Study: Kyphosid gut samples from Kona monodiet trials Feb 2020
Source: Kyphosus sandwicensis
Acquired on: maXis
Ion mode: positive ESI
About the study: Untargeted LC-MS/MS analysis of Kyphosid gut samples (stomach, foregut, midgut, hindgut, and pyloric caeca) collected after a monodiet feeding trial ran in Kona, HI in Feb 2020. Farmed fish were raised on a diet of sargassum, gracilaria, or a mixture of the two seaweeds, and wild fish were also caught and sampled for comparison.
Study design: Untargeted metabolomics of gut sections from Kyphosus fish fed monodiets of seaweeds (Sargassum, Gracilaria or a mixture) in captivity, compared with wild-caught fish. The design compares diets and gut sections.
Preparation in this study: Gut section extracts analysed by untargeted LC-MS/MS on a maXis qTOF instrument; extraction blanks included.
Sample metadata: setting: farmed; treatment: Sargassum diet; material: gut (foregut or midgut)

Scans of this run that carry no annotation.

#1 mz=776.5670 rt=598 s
#1 184.0745|15
#2 265.9861|4
#3 266.9966|7
#4 283.9987|25
#5 284.8173|5
#6 285.0020|9
#7 347.1034|4
#8 773.5177|11
#9 774.5195|4
#10 776.5656|100

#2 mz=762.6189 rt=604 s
#1 184.0746|45
#2 190.9016|4
#3 282.2780|7
#4 284.8113|4
#5 300.2895|5
#6 474.3769|4
#7 582.5464|9
#8 584.5610|5
#9 597.1900|4
#10 600.5573|9
#11 657.5464|13
#12 658.5452|5
#13 760.6069|54
#14 762.6234|100

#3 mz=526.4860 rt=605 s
#1 184.0723|4
#2 190.9000|13
#3 244.2247|4
#4 252.2687|31
#5 253.2694|5
#6 264.2674|100
#7 265.2719|26
#8 266.2745|8
#9 282.2783|18
#10 478.4044|4
#11 510.4836|4

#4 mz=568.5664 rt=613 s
#1 121.1005|5
#2 240.2686|4
#3 252.2697|8
#4 254.2828|6
#5 264.2690|17
#6 265.2692|11
#7 270.2789|16
#8 281.2943|5
#9 282.2779|90
#10 283.2796|23
#11 300.2889|100
#12 301.2943|21
#13 310.3133|10
#14 312.3239|23
#15 313.3292|7
#16 551.5566|6
#17 568.5667|32

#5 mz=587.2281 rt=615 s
#1 347.1006|6
#2 458.2393|5
#3 482.2105|6
#4 483.2141|11
#5 484.2320|14
#6 485.2332|9
#7 499.2139|5
#8 501.2248|6
#9 511.2142|16
#10 513.2277|11
#11 527.2116|12
#12 528.2084|6
#13 529.2234|10
#14 530.2188|7
#15 543.2412|11
#16 545.2569|14
#17 558.0162|9
#18 584.5512|8
#19 585.5685|9
#20 587.2281|100

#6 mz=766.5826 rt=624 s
#1 184.0726|6
#2 185.0773|1
#3 532.4733|1
#4 597.1823|1
#5 604.5352|1
#6 763.6265|1
#7 764.6422|16
#8 766.5804|100

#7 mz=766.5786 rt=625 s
#1 184.0732|8
#2 532.4623|1
#3 533.4722|1
#4 597.1876|1
#5 604.5270|1
#6 763.6343|2
#7 764.6403|11
#8 766.5811|100

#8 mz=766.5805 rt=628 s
#1 184.0730|9
#2 597.1871|3
#3 763.5082|1
#4 763.6283|2
#5 764.5511|2
#6 764.6378|20
#7 766.5805|100

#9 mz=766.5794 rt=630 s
#1 184.0732|10
#2 532.4664|2
#3 533.4763|2
#4 763.5193|1
#5 763.6210|1
#6 764.5511|2
#7 764.6429|17
#8 766.5796|100

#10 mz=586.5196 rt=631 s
#1 95.0872|3
#2 252.2679|5
#3 264.2672|100
#4 265.2715|12
#5 282.2775|17
#6 283.2833|7
#7 393.9695|4
#8 482.2100|3
#9 483.2152|6
#10 484.2262|7
#11 485.2324|8
#12 511.2169|5
#13 512.2176|3
#14 513.2238|6
#15 527.2183|3
#16 529.2335|3
#17 543.2378|7
#18 544.2408|3
#19 545.2509|8
#20 558.0117|11
#21 559.0072|3
#22 584.5663|3

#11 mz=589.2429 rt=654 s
#1 455.2209|5
#2 483.2116|8
#3 484.2245|12
#4 485.2341|13
#5 486.2362|10
#6 511.2221|7
#7 512.2134|8
#8 513.2338|12
#9 514.2344|5
#10 527.2057|7
#11 528.2067|6
#12 543.2403|14
#13 545.2599|9
#14 546.2574|6
#15 558.0246|6
#16 587.2291|65
#17 587.4653|5
#18 587.5474|21
#19 589.2446|100

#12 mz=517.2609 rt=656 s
#1 83.0619|4
#2 95.0809|4
#3 347.0938|12
#4 488.2188|9
#5 489.2198|5
#6 502.2334|4
#7 515.3533|9
#8 517.2606|100

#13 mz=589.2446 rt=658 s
#1 83.0854|2
#2 123.0385|2
#3 362.1814|2
#4 418.2505|5
#5 455.2240|5
#6 458.2458|4
#7 474.3153|11
#8 475.3131|6
#9 482.2115|3
#10 483.2230|5
#11 484.2241|6
#12 485.2298|7
#13 486.2401|7
#14 487.2100|4
#15 500.2173|2
#16 511.2167|11
#17 512.2192|5
#18 513.2292|10
#19 514.2314|6
#20 527.2169|6
#21 528.2108|5
#22 529.2187|7
#23 530.2325|4
#24 530.3685|4
#25 531.3793|3
#26 543.2386|8
#27 544.2424|6
#28 545.2581|15
#29 546.2675|5
#30 586.4481|2
#31 587.2268|78
#32 587.5030|3
#33 587.5481|11
#34 589.2429|100

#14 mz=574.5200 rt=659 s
#1 109.1018|2
#2 128.0717|2
#3 133.1013|3
#4 196.1363|2
#5 269.2244|2
#6 288.2886|21
#7 289.2922|3
#8 360.2887|100
#9 361.2929|32
#10 556.5106|18
#11 557.5156|4
#12 571.5037|3
#13 572.5141|2
#14 574.5175|5

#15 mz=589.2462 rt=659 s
#1 123.0397|3
#2 418.2505|6
#3 457.2433|4
#4 458.2407|5
#5 474.3110|5
#6 475.3117|6
#7 481.2098|3
#8 483.2206|10
#9 484.2263|7
#10 485.2329|9
#11 486.2332|8
#12 496.1922|3
#13 499.2127|3
#14 500.2239|6
#15 501.2328|4
#16 511.2185|9
#17 512.2120|8
#18 513.2263|13
#19 514.2249|5
#20 527.2081|10
#21 528.2104|3
#22 529.2277|6
#23 530.2307|3
#24 543.2418|11
#25 545.2538|10
#26 546.2613|8
#27 547.2547|3
#28 587.2278|71
#29 587.5549|14
#30 589.2448|100

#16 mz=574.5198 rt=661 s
#1 123.0414|7
#2 128.0708|9
#3 146.9128|8
#4 162.9052|11
#5 237.1086|5
#6 288.2914|21
#7 347.0929|8
#8 360.2903|100
#9 361.2907|20
#10 556.5033|14
#11 557.5131|13
#12 571.5091|20
#13 572.5119|13

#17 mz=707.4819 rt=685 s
#1 90.9791|5
#2 158.9644|6
#3 176.0668|5
#4 184.8931|5
#5 237.1085|5
#6 347.0946|11
#7 639.4909|100
#8 640.4973|31
#9 641.5032|10

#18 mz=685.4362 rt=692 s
#1 685.4363|100
#2 685.5569|1

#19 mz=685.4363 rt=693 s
#1 685.4359|100

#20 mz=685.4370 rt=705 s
#1 216.9254|4
#2 226.9518|11
#3 347.0948|7
#4 615.4954|42
#5 616.5012|16
#6 683.3499|4
#7 685.4371|100

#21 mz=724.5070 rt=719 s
#1 90.9777|4
#2 123.0410|2
#3 158.9646|3
#4 207.0209|3
#5 588.5323|100
#6 589.5340|36
#7 590.5396|14
#8 655.5244|3
#9 685.4391|13
#10 686.4538|4
#11 722.4025|2

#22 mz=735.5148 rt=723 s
#1 90.9763|3
#2 158.9610|2
#3 226.9526|15
#4 667.5280|100
#5 668.5315|49
#6 669.5315|13
#7 670.5328|2

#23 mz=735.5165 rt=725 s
#1 90.9776|4
#2 226.9503|11
#3 329.2407|3
#4 667.5258|100
#5 668.5289|44
#6 669.5386|7
#7 670.5463|4

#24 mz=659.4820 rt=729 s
#1 90.9773|8
#2 226.9544|2
#3 588.5344|23
#4 589.5361|14
#5 590.5402|4
#6 591.4964|100
#7 592.4986|41
#8 593.5026|7
#9 594.5040|2

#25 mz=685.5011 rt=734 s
#1 90.9785|5
#2 137.0584|4
#3 158.9644|4
#4 226.9511|11
#5 240.9674|3
#6 347.0965|4
#7 617.5125|100
#8 618.5164|31
#9 619.5187|17
#10 683.3138|3
#11 683.5906|3

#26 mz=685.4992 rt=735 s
#1 90.9777|7
#2 158.9632|5
#3 226.9514|8
#4 251.0540|4
#5 347.0949|5
#6 617.5118|100
#7 618.5159|40
#8 619.5315|6

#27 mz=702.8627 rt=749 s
#1 90.9776|9
#2 158.9643|31
#3 226.9511|100
#4 227.9534|3
#5 294.9379|5
#6 362.9260|12
#7 430.9142|5
